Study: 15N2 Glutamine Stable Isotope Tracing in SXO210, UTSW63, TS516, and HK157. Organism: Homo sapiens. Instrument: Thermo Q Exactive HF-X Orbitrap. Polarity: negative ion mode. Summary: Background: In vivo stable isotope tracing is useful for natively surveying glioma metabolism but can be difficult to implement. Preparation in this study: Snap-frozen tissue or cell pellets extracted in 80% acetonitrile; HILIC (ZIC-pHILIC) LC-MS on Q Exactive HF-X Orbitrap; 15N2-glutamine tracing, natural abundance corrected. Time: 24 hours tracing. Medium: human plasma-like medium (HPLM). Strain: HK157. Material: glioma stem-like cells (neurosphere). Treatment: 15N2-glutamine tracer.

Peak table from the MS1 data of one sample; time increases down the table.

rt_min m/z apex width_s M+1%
9.23 520.922 4.1e4 6 -
9.23 210.008 4.0e4 25 -
9.23 242.965 4.0e4 11 -
9.24 333.971 2.1e5 15 -
9.24 116.035 2.1e5 12 -
9.24 311.168 1.3e5 30 -
9.24 384.960 1.1e5 43 -
9.24 197.012 8.0e4 8 -
9.24 170.997 6.8e4 23 -
9.24 482.102 6.2e4 7 -
9.24 315.960 5.2e4 15 -
9.24 421.066 4.7e4 6 -
9.24 514.914 4.5e4 7 -
9.24 254.913 4.2e4 6 -
9.24 386.977 4.0e4 47 -
9.26 346.993 7.5e5 12 -
9.26 350.102 3.3e5 9 14
9.26 265.148 2.0e5 29 -
9.26 303.003 1.1e5 12 -
9.26 282.957 9.2e4 39 -
9.26 339.200 4.6e4 21 -
9.26 118.951 4.0e4 9 -
9.28 435.119 1.3e5 9 -
9.28 122.907 1.0e5 13 -
9.28 194.946 9.4e4 23 -
9.28 154.928 5.8e4 22 -
9.28 168.994 5.0e4 9 -
9.30 210.931 3.3e5 15 -
9.30 314.905 6.3e4 13 -
9.30 237.124 4.0e4 28 -
9.32 272.883 1.0e5 32 -
9.34 208.934 8.2e5 14 -
9.34 103.003 2.9e5 12 -
9.34 178.972 2.5e5 28 -
9.34 298.069 2.5e5 9 -
9.34 235.953 1.0e5 15 -
9.34 259.920 5.0e4 45 -
9.34 119.037 4.0e4 8 -
9.36 101.024 5.0e5 11 -
9.36 110.036 2.6e5 16 -
9.36 220.887 6.4e4 9 -
9.36 288.909 4.3e4 14 -
9.38 154.026 3.4e5 14 -
9.38 289.033 1.2e5 9 -
9.38 260.975 6.4e4 28 -
9.38 187.097 4.5e4 62 -
9.40 425.080 3.1e5 11 13
9.40 298.931 1.3e5 21 -
9.40 202.037 9.7e4 16 -
9.40 384.828 7.8e4 16 -
9.40 93.009 7.3e4 12 -
9.40 385.108 6.5e4 9 -
9.40 94.993 5.3e4 27 -
9.40 380.934 4.2e4 32 -
9.42 135.031 4.7e5 13 -
9.42 286.912 1.2e5 14 -
9.42 335.048 1.1e5 9 -
9.42 168.986 9.3e4 5 -
9.42 159.031 7.1e4 13 -
9.42 267.003 5.9e4 14 -
9.44 88.004 2.5e5 8 -
9.44 447.062 5.8e4 11 -
9.46 230.045 4.2e5 14 11
9.46 133.042 2.0e5 5 -
9.46 168.031 5.0e4 69 -
9.46 213.018 4.1e4 12 -
9.48 133.011 2.0e5 5 -
9.48 242.985 7.3e4 128 -
9.48 384.986 6.6e4 24 -
9.48 92.928 5.8e4 31 -
9.48 229.068 4.2e4 6 -
9.50 228.984 1.8e5 12 -
9.50 229.113 1.6e5 16 -
9.50 229.042 1.5e5 6 -
9.50 133.006 1.1e5 9 -
9.50 163.061 8.7e4 108 -
9.50 224.843 8.0e4 13 -
9.50 231.055 5.6e4 15 -
9.52 132.985 6.0e5 9 -
9.52 135.018 3.9e5 8 -
9.52 133.011 3.7e5 11 -
9.52 133.017 2.4e5 8 -
9.52 170.970 5.4e4 7 -
9.52 285.989 4.2e4 52 -
9.54 133.042 6.8e5 13 -
9.54 72.993 2.6e5 101 -
9.54 133.017 2.3e5 9 -
9.54 132.984 1.9e5 5 -
9.54 252.973 1.2e5 7 -
9.54 313.969 9.3e4 11 -
9.54 321.063 9.2e4 7 -
9.54 133.024 8.7e4 5 -
9.54 275.021 7.0e4 5 -
9.54 237.988 5.6e4 12 -
9.54 392.943 4.6e4 11 -
9.54 267.027 4.4e4 24 -
9.56 314.965 3.7e5 11 -
9.56 71.014 2.9e5 11 -
9.56 224.845 8.3e4 21 -
9.56 282.020 4.3e4 9 -
9.58 235.991 2.7e5 12 -
9.58 199.969 2.0e5 11 -
9.58 139.999 1.2e5 18 -
9.58 315.964 4.9e4 9 -
9.60 587.030 4.7e5 11 16
9.60 603.004 2.3e5 12 22
9.60 609.011 1.0e5 11 -
9.60 319.043 5.9e4 16 -
9.60 152.986 5.5e4 6 -
9.60 119.011 4.8e4 33 -
9.60 101.042 4.1e4 20 -
9.62 210.008 7.2e5 7 4
9.62 241.012 1.2e5 11 -
9.62 624.986 1.2e5 9 -
9.62 706.989 6.3e4 9 -
9.64 536.069 1.8e5 8 -
9.64 362.050 9.6e4 12 -
9.64 327.181 5.1e4 28 -
9.64 362.906 4.4e4 68 -
9.64 194.997 4.3e4 9 -
9.64 291.083 4.3e4 6 -
9.66 182.997 1.0e5 7 -
9.66 137.998 7.6e4 7 -
9.68 169.030 1.3e5 20 -
9.69 210.931 3.4e5 21 -
9.69 116.972 2.1e5 41 -
9.69 286.912 1.4e5 18 -
9.69 209.934 8.9e4 20 -
9.69 119.059 5.7e4 21 -
9.71 302.947 7.5e4 38 -
9.71 286.973 5.5e4 21 -
9.71 154.062 4.8e4 25 -
9.71 339.927 4.1e4 39 -
9.73 154.947 5.3e5 22 -
9.73 344.958 8.2e4 36 -
9.73 276.931 7.6e4 62 -
9.73 135.031 5.6e4 5 -
9.73 242.052 4.4e4 18 -
9.75 220.944 1.8e5 42 -
9.75 204.970 1.3e5 35 -
9.75 275.088 1.3e5 9 -
9.75 235.953 1.2e5 20 -
9.75 155.947 4.4e4 19 -
9.77 232.924 3.6e5 21 -
9.77 232.979 2.1e5 24 -
9.77 173.957 2.0e5 25 14
9.77 174.954 1.3e5 21 -
9.77 157.999 1.2e5 76 -
9.77 204.913 7.6e4 34 -
9.77 292.891 7.3e4 25 -
9.77 118.969 6.7e4 21 -
9.77 288.909 6.2e4 20 -
9.77 313.931 5.5e4 11 -
9.77 356.898 5.3e4 73 -
9.77 384.952 4.4e4 28 -
9.77 456.857 4.2e4 33 -
9.79 116.928 2.2e5 26 -
9.79 318.921 6.8e4 22 -
9.79 360.932 4.2e4 34 -
9.79 368.919 4.0e4 32 -
9.81 175.036 5.2e5 5 -
9.81 340.924 1.1e5 69 -
9.81 116.959 5.7e4 48 -
9.81 233.924 4.8e4 38 -
9.83 152.986 1.5e5 8 -
9.83 169.030 1.2e5 16 -
9.83 144.975 6.5e4 316 -
9.83 204.005 4.5e4 63 -
9.85 124.999 6.5e5 46 -
9.85 225.005 1.5e5 49 -
9.85 168.993 7.8e4 21 -
9.85 141.020 4.3e4 21 -
9.85 251.032 4.3e4 118 -
9.87 175.036 8.0e5 5 5
9.87 132.030 6.1e5 8 -
9.93 338.066 6.9e5 8 12
9.93 336.898 1.9e5 72 -
9.93 333.971 1.1e5 16 -
9.93 203.067 8.6e4 15 -
9.95 305.068 3.8e5 10 19
9.95 361.007 2.1e5 18 -
9.95 236.988 2.1e5 15 -
9.95 314.965 1.6e5 13 -
9.95 139.007 1.2e5 16 -
9.95 294.484 7.2e4 13 -
9.95 247.057 6.4e4 8 -
9.95 200.986 6.1e4 11 -
9.95 655.109 6.0e4 12 -
9.95 384.985 5.4e4 21 -
9.95 671.083 5.4e4 14 -
9.95 308.072 4.4e4 13 -
9.97 325.184 1.9e5 22 24
9.97 263.976 1.7e5 14 21
9.97 633.126 1.5e5 12 22
9.97 146.046 1.2e5 16 -
9.97 307.080 8.1e4 18 -
9.97 272.089 6.7e4 13 -
9.97 649.101 6.6e4 10 -
9.97 535.951 6.5e4 10 -
9.97 524.962 5.9e4 10 -
